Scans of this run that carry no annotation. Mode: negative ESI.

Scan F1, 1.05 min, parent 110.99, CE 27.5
# mass/charge  Rel. Int. %
110.88  100

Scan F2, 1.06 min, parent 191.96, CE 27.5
# mass/charge  Rel. Int. %
147.96  100

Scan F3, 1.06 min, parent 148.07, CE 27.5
# mass/charge  Rel. Int. %
148.10  100
119.96  2
119.01  2

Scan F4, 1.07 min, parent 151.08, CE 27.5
# mass/charge  Rel. Int. %
150.95  100
100.02  13
50.13  9

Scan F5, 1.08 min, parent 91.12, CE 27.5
# mass/charge  Rel. Int. %
90.96  100
88.92  4
70.95  8
59.00  6

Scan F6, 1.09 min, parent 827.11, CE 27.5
# mass/charge  Rel. Int. %
808.95  3
766.88  13
749.08  33
707.25  26
664.99  81
605.15  6
604.48  6
587.01  43
545.19  17
503.05  28
502.36  7
442.97  6
341.04  2
323.08  100

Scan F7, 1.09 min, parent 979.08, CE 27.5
# mass/charge  Rel. Int. %
829.00  7
827.99  2
827.10  100
767.11  9
749.09  7
707.34  5
664.96  24
604.63  2
586.96  4
502.83  4
323.27  8

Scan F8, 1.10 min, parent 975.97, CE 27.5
# mass/charge  Rel. Int. %
827.21  100
826.60  5
766.90  17
749.16  13
707.34  4
664.90  23
604.99  5
587.07  5
502.75  5
323.17  10

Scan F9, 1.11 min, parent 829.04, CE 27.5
# mass/charge  Rel. Int. %
766.95  17
750.33  6
749.18  16
707.24  10
666.15  21
665.00  100
605.94  6
604.88  26
587.04  21
545.21  14
504.02  9
503.06  55
340.95  17
323.04  17

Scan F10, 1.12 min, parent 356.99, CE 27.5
# mass/charge  Rel. Int. %
278.14  12
277.02  100

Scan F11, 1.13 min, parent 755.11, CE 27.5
# mass/charge  Rel. Int. %
620.03  2
488.10  3
426.03  6
408.98  5
408.00  100
272.99  6

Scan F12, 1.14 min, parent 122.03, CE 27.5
# mass/charge  Rel. Int. %
121.91  100
77.97  5

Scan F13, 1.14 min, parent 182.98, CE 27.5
# mass/charge  Rel. Int. %
165.02  100

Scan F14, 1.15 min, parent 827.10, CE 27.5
# mass/charge  Rel. Int. %
767.12  21
749.09  33
748.38  5
707.26  11
665.07  100
605.12  3
586.96  11
545.27  3
503.03  59
485.09  7
442.86  10
442.26  3
383.13  5
340.89  12

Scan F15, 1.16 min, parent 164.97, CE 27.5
# mass/charge  Rel. Int. %
164.89  100
148.87  2
137.94  4
136.94  86

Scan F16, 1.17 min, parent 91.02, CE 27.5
# mass/charge  Rel. Int. %
91.02  100
88.93  4
71.00  11
58.91  6

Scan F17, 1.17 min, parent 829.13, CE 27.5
# mass/charge  Rel. Int. %
767.98  15
767.07  10
750.20  33
749.20  18
666.10  100
665.09  89
604.86  11
588.16  23
587.01  27
545.16  16
504.06  35
502.93  49
324.21  18
323.07  51

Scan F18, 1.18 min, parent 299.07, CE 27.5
# mass/charge  Rel. Int. %
167.99  2
166.95  100

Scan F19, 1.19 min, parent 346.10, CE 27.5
# mass/charge  Rel. Int. %
212.03  3
210.94  100

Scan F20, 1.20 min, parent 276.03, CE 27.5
# mass/charge  Rel. Int. %
258.10  11
215.95  7
185.91  100
160.95  71
155.95  5
142.97  4
114.02  27
101.01  37

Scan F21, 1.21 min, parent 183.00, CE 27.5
# mass/charge  Rel. Int. %
164.95  100
138.99  2

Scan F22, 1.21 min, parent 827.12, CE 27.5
# mass/charge  Rel. Int. %
767.09  21
749.24  25
748.63  9
707.33  12
665.14  100
605.11  4
604.49  3
587.05  13
545.22  6
502.98  60
485.16  7
442.99  8
383.14  7
340.98  15

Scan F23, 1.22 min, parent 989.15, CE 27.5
# mass/charge  Rel. Int. %
971.27  4
929.08  5
911.18  7
869.16  7
826.98  100
766.90  15
749.26  10
707.34  15
665.00  48
604.69  9
587.07  10
545.23  4
502.87  14
323.18  28

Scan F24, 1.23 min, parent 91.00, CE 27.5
# mass/charge  Rel. Int. %
90.99  100
88.87  4
70.95  9
58.98  7

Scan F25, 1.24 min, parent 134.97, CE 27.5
# mass/charge  Rel. Int. %
134.94  100
91.94  4
91.07  1

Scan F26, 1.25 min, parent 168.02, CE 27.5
# mass/charge  Rel. Int. %
168.08  2
147.88  70
124.01  100

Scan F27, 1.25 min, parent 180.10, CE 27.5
# mass/charge  Rel. Int. %
179.96  14
164.03  6
162.95  100
137.00  2
136.08  11
119.03  10
92.93  10
71.88  2

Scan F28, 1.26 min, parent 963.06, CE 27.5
# mass/charge  Rel. Int. %
925.53  3
872.37  3
853.93  10
827.13  100
801.31  4
782.20  6
749.15  3
730.75  11
681.27  5
665.02  14
639.09  4

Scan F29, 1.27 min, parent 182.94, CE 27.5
# mass/charge  Rel. Int. %
164.95  100
139.01  5

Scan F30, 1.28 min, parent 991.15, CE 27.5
# mass/charge  Rel. Int. %
930.04  13
912.09  30
911.42  9
870.21  12
828.06  100
827.23  33
750.10  23
708.34  9
665.99  48
665.01  27
606.06  14
605.07  12
486.19  48
485.24  52

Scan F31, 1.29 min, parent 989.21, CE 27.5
# mass/charge  Rel. Int. %
929.13  8
911.08  28
869.28  10
827.05  100
766.90  8
749.10  27
707.27  10
665.05  62
605.24  20
604.62  3
503.00  3
485.13  88
383.17  10

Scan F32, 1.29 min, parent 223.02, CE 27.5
# mass/charge  Rel. Int. %
205.97  100
205.21  36

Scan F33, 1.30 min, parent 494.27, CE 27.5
# mass/charge  Rel. Int. %
476.24  11
474.94  15
472.47  6
464.00  60
455.77  5
455.09  98
451.25  13
449.40  5
434.30  48
431.46  5
413.13  38
310.18  6
277.19  6
161.06  100

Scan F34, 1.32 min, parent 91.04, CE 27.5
# mass/charge  Rel. Int. %
90.98  100
88.94  5
70.85  12
59.02  7

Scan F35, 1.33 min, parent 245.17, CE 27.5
# mass/charge  Rel. Int. %
228.10  13
227.10  6
203.99  7
203.06  100
185.03  12
159.22  2
110.07  3
108.99  3

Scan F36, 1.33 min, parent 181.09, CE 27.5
# mass/charge  Rel. Int. %
180.95  5
163.98  7
163.02  100
135.02  9

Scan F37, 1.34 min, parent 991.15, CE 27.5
# mass/charge  Rel. Int. %
929.98  19
912.14  45
828.09  91
827.30  43
767.98  20
750.08  30
749.18  16
708.28  13
666.07  100
665.06  53
605.99  21
605.00  13
504.12  15
503.10  20

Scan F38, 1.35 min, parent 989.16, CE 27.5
# mass/charge  Rel. Int. %
971.27  11
929.05  11
911.18  33
869.30  7
827.00  100
767.06  16
749.18  31
707.27  14
665.11  96
647.18  6
604.96  23
545.31  17
503.02  23
485.26  7

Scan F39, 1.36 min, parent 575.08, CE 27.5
# mass/charge  Rel. Int. %
557.12  11
556.14  40
545.17  100
536.19  75
531.19  47
493.99  49
434.24  11
411.09  14
409.20  18
375.83  17
237.15  15
230.99  26
222.00  17
174.25  16

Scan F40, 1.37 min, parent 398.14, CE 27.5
# mass/charge  Rel. Int. %
219.11  9
218.01  100
175.01  4

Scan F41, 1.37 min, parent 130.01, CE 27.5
# mass/charge  Rel. Int. %
130.17  100
129.53  3

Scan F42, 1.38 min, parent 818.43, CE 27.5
# mass/charge  Rel. Int. %
788.25  52
779.17  86
758.34  71
739.39  3
738.26  5
737.22  100
707.22  16
698.17  22
677.19  25
656.79  3
656.16  23
626.30  3
617.17  6
485.18  3

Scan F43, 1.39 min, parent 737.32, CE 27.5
# mass/charge  Rel. Int. %
707.14  60
698.13  100
677.23  96
665.18  3
656.87  8
656.08  86
626.07  14
617.24  15
609.55  2
596.27  12
575.09  10
545.21  6
536.36  2
485.30  2

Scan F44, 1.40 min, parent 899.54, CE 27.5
# mass/charge  Rel. Int. %
869.24  46
860.85  7
860.22  86
839.36  76
827.14  5
818.30  100
788.14  12
779.19  25
758.45  34
737.32  57
706.99  6
698.25  10
647.39  7
485.23  8

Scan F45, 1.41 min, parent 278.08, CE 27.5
# mass/charge  Rel. Int. %
259.96  11
230.06  45
218.06  11
200.06  4
187.97  100
160.94  11
158.12  6
116.04  13
101.05  7

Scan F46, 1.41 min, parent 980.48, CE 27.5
# mass/charge  Rel. Int. %
950.85  7
950.22  16
941.34  60
920.37  51
899.29  100
869.17  17
860.21  28
839.44  29
827.02  5
818.43  47
788.21  5
779.17  19
728.39  6
647.29  8

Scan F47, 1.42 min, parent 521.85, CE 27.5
# mass/charge  Rel. Int. %
277.98  100
230.15  4
188.03  11

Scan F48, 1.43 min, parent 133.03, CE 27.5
# mass/charge  Rel. Int. %
133.01  100

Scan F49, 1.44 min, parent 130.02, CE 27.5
# mass/charge  Rel. Int. %
130.19  100
113.12  1
101.00  1
87.90  1
87.06  1
84.01  1

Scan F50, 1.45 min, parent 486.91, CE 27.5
# mass/charge  Rel. Int. %
243.02  100
199.94  5

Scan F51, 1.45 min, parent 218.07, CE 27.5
# mass/charge  Rel. Int. %
145.99  8
87.94  100

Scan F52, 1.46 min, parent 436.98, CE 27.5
# mass/charge  Rel. Int. %
218.09  100

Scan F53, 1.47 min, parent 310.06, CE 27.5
# mass/charge  Rel. Int. %
292.24  4
289.64  8
261.96  63
249.96  7
220.07  100
161.02  2
148.03  10

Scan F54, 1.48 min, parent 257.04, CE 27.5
# mass/charge  Rel. Int. %
124.93  100

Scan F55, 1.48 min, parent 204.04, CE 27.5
# mass/charge  Rel. Int. %
160.99  5
159.92  100

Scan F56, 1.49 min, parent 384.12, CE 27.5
# mass/charge  Rel. Int. %
338.74  2
282.98  4
255.02  4
254.02  27
248.99  4
247.98  70
188.01  22
176.07  18
136.08  5
135.04  100
133.98  5
128.99  7

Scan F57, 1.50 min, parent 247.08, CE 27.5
# mass/charge  Rel. Int. %
127.93  56
117.95  100

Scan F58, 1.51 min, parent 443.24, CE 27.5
# mass/charge  Rel. Int. %
425.02  30
402.21  27
401.15  100
400.48  35
399.20  71
383.14  8
382.24  12
381.20  50
357.19  27
355.15  15
340.18  9
339.13  10
327.14  16
326.17  85

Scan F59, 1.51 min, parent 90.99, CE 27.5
# mass/charge  Rel. Int. %
90.85  100
88.96  5
70.99  8
59.00  5

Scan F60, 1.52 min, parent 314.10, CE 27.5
# mass/charge  Rel. Int. %
152.00  100

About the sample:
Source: Rattus norvegicus
Instrument: Thermo Q Exactive Orbitrap
Study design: Study of cerebral metabolite pools in rat brain after acute cocaine injection and after withdrawal following repeated cocaine, compared with controls.
Method: negative mode, reversed phase C18-PFP
Material: brain tissue
Run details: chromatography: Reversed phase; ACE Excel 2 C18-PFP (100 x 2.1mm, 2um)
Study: Cocaine administration and withdrawal
